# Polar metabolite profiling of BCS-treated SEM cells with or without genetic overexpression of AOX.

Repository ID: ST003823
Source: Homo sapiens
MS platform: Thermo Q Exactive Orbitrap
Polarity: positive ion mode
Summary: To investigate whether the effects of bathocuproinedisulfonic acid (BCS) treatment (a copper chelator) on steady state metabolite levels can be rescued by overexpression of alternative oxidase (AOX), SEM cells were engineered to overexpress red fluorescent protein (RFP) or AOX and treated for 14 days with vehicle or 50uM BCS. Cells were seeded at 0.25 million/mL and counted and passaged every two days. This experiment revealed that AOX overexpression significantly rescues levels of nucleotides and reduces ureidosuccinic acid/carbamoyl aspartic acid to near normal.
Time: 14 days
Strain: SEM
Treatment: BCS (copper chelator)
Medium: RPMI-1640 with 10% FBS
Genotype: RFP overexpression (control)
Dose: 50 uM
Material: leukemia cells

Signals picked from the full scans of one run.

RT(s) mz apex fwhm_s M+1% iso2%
1106 250.891 4.0e6 12 3 7
1106 290.883 2.7e6 11 - -
1106 356.854 1.3e6 11 4 7
1108 144.927 1.6e7 14 1 6
1108 184.919 2.0e6 12 - -
1108 74.096 1.0e6 95 - -
1111 266.865 1.9e6 11 2 14
1111 306.857 1.1e6 11 - -
1112 78.955 1.7e6 18 - -
1112 200.894 1.2e6 12 - -
1112 322.830 6.3e5 11 - -
1114 94.929 3.6e6 9 - -
1115 160.901 1.2e7 22 1 14
1115 282.838 1.4e6 14 3 20
1117 216.867 8.5e5 19 - -
1120 298.812 1.2e6 20 3 27
1123 176.875 1.0e7 20 1 22
1123 94.929 4.1e6 17 - -
1124 314.786 6.6e5 19 - -
1128 144.927 6.8e6 6 - -
1128 128.953 3.9e6 6 - -
1128 266.865 8.3e5 6 - -
1128 250.891 7.6e5 9 - -
1149 144.927 1.5e6 27 - -
1165 212.095 1.5e6 98 8 -
1178 128.953 2.9e6 6 - -
